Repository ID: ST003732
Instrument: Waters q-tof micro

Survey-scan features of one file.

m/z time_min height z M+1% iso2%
698.563 3.80 1.9e3 - - -
896.540 3.82 3.2e3 1 48 -
720.501 3.82 3.8e3 - - -
721.538 3.82 1.7e3 - - -
720.490 3.83 3.1e3 - - -
714.547 3.83 2.9e3 - - -
313.273 3.83 1.6e3 - - -
725.550 3.83 1.6e3 - - -
755.534 3.83 2.1e3 - - -
749.539 3.83 1.4e3 - - -
790.578 3.84 4.7e3 - - -
662.509 3.84 3.1e3 1 45 23
814.540 3.84 4.5e3 - - -
814.593 3.84 3.2e3 - - -
702.555 3.84 3.1e3 - - -
712.530 3.84 2.6e3 - - -
748.535 3.84 1.5e3 - - -
920.553 3.84 1.7e3 - - -
760.585 3.84 1.4e3 - - -
726.506 3.85 3.7e3 - - -
797.525 3.85 1.7e3 - - -
738.544 3.85 7.8e3 - - -
776.553 3.85 3.9e3 1 56 -
603.520 3.85 1.5e3 - - -
863.554 3.85 1.4e3 - - -
738.535 3.86 1.0e4 - - -
715.546 3.86 1.5e3 - - -
741.535 3.86 1.4e3 - - -
740.549 3.86 3.6e3 - - -
816.598 3.86 2.7e3 - - -
905.594 3.86 5.1e3 - - -
746.512 3.86 4.6e3 1 61 -
862.559 3.86 2.5e3 - - -
879.574 3.86 2.2e3 - - -
736.586 3.87 1.1e4 1 42 -
760.516 3.87 2.9e3 - - -
760.569 3.87 2.2e3 - - -
836.539 3.87 2.1e3 - - -
695.527 3.87 1.8e3 - - -
750.509 3.87 1.5e3 1 61 -
790.558 3.87 7.3e3 - - -
339.289 3.87 7.3e3 - - -
727.515 3.87 7.3e3 - - -
889.569 3.87 2.7e3 - - -
775.550 3.87 2.7e3 - - -
910.552 3.87 1.8e3 - - -
729.518 3.87 1.8e3 - - -
792.560 3.87 1.6e3 - - -
770.548 3.87 1.4e3 - - -
688.522 3.87 3.6e3 - - -
844.582 3.87 3.3e3 1 56 -
822.524 3.87 2.0e3 - - -
835.613 3.87 1.6e3 - - -
904.590 3.88 9.3e3 - - -
786.584 3.88 2.4e3 - - -
1192.810 3.88 1.9e3 1 95 39
730.465 3.88 1.6e3 - - -
721.583 3.88 6.2e3 1 50 12
728.518 3.88 3.4e3 - - -
340.295 3.88 2.1e3 - - -
906.597 3.88 2.1e3 - - -
777.549 3.88 2.1e3 - - -
830.684 3.88 1.7e3 - - -
872.539 3.88 4.6e3 - - -
835.592 3.88 3.2e3 - - -
760.507 3.89 1.7e3 - - -
860.607 3.89 4.4e3 - - -
899.568 3.89 3.7e3 1 50 15
909.547 3.89 3.4e3 - - -
880.592 3.89 2.2e3 1 53 -
829.683 3.89 2.1e3 - - -
823.531 3.89 1.5e3 - - -
891.579 3.89 1.4e3 1 48 -
816.583 3.90 6.6e3 - - -
794.501 3.90 4.7e3 - - -
835.595 3.90 3.3e3 1 32 -
916.591 3.90 2.8e3 1 36 -
815.555 3.90 1.8e3 - - -
873.549 3.90 8.1e3 1 43 17
639.535 3.90 7.4e3 1 44 -
715.512 3.90 6.4e3 - - -
895.534 3.90 1.4e3 - - -
796.507 3.90 1.4e3 - - -
688.496 3.91 8.0e3 - - -
821.529 3.91 6.5e3 1 47 -
776.532 3.91 5.5e3 1 46 -
890.573 3.91 3.3e3 - - -
585.525 3.91 3.1e3 1 53 -
754.524 3.91 2.2e3 - - -
756.482 3.92 3.9e3 - - -
808.506 3.92 2.5e3 - - -
795.502 3.92 1.8e3 - - -
897.569 3.92 1.5e3 - - -
872.556 3.92 7.1e3 - - -
817.579 3.92 4.0e3 - - -
791.547 3.92 7.9e3 1 35 -
742.532 3.92 5.0e3 - - -
637.558 3.92 2.7e3 1 43 -
611.539 3.93 1.0e4 1 44 -
849.548 3.93 2.1e3 1 57 -
716.511 3.93 1.7e3 - - -
845.552 3.93 3.7e3 1 45 -
702.486 3.93 3.6e3 1 44 -
701.545 3.93 1.4e3 - - -
686.509 3.93 1.2e4 1 38 -
871.567 3.93 8.2e3 - - -
589.519 3.93 5.4e3 - - -
822.598 3.93 3.2e3 - - -
792.551 3.93 2.8e3 - - -
702.550 3.93 1.8e3 - - -
809.508 3.93 1.7e3 - - -
715.571 3.94 9.2e3 - - -
897.580 3.94 2.7e3 1 40 -
880.594 3.94 1.6e3 - - -
666.635 3.94 1.6e3 1 58 -
810.533 3.94 2.2e3 - - -
840.623 3.94 2.0e3 1 66 -
761.503 3.94 1.8e3 - - -
816.556 3.94 8.8e3 1 57 -
590.522 3.94 2.5e3 - - -
717.581 3.94 1.7e3 - - -
878.581 3.94 1.5e3 - - -
889.575 3.94 1.4e3 - - -
1199.777 3.95 1.1e4 - - -
1198.820 3.95 1.6e3 - - -
653.557 3.95 1.5e3 - - -
802.600 3.95 1.5e3 1 53 -
760.498 3.95 4.1e3 - - -
786.509 3.95 3.8e3 1 50 -
782.493 3.95 2.9e3 - - -
777.568 3.95 2.6e3 - - -
834.520 3.95 2.6e3 - - -
821.516 3.95 2.2e3 - - -
860.618 3.95 1.8e3 - - -
747.510 3.95 1.7e3 - - -
597.484 3.95 1.5e3 1 55 -
814.617 3.95 1.4e3 - - -
743.552 3.96 1.7e3 - - -
882.589 3.96 1.4e3 - - -
365.304 3.96 2.1e3 - - -
801.568 3.96 1.8e3 - - -
844.579 3.96 1.8e3 - - -
776.559 3.96 5.7e3 - - -
823.516 3.96 1.7e3 - - -
625.518 3.96 1.6e3 1 53 -
835.529 3.96 1.6e3 - - -
725.557 3.97 9.9e3 1 55 13
734.569 3.97 7.6e3 1 50 -
836.544 3.97 2.8e3 1 55 -
762.529 3.97 2.6e3 1 74 -
729.519 3.97 1.6e3 - - -
818.595 3.97 1.5e3 1 37 -
786.515 3.97 3.8e3 - - -
802.568 3.97 2.6e3 - - -
693.529 3.97 1.7e3 - - -
615.529 3.97 1.7e3 1 35 -
728.554 3.97 1.5e3 - - -
829.680 3.97 4.7e3 1 60 -
788.550 3.97 4.4e3 1 40 -
760.512 3.97 4.4e3 - - -
712.523 3.97 4.0e3 - - -
623.504 3.97 3.0e3 1 48 -
754.542 3.97 2.3e3 - - -
786.499 3.97 1.8e3 - - -
862.541 3.97 1.5e3 - - -
563.504 3.98 6.7e3 1 37 -
847.523 3.98 1.9e3 - - -
810.518 3.98 1.7e3 - - -
777.545 3.98 1.6e3 - - -
837.560 3.98 1.4e3 - - -
692.543 3.99 7.4e3 - - -
636.498 3.99 3.8e3 1 33 -
772.530 4.00 9.6e3 1 63 29
688.535 4.00 2.4e3 - - -
806.485 4.00 1.4e3 - - -
702.539 4.00 1.4e3 - - -
792.587 4.00 1.1e4 - - -
761.588 4.00 3.6e3 - - -
822.585 4.00 2.7e3 - - -
821.525 4.00 2.4e3 - - -
722.569 4.00 2.3e3 - - -
777.527 4.00 2.0e3 - - -
779.609 4.00 1.9e3 - - -
678.545 4.00 1.7e3 - - -
814.604 4.00 1.6e3 - - -
928.592 4.00 9.2e3 1 56 -
688.492 4.00 4.8e3 - - -
776.516 4.00 1.9e3 - - -
761.514 4.00 1.6e3 - - -
762.518 4.00 1.6e3 - - -
814.543 4.01 6.7e3 1 55 -
721.549 4.01 3.9e3 - - -
910.550 4.01 2.8e3 - - -
748.553 4.01 2.7e3 - - -
933.547 4.01 1.1e4 1 54 -
760.581 4.01 9.2e3 - - -
781.551 4.01 2.7e3 - - -
802.543 4.01 2.6e3 - - -
722.542 4.01 1.8e3 - - -
923.569 4.01 1.6e3 - - -
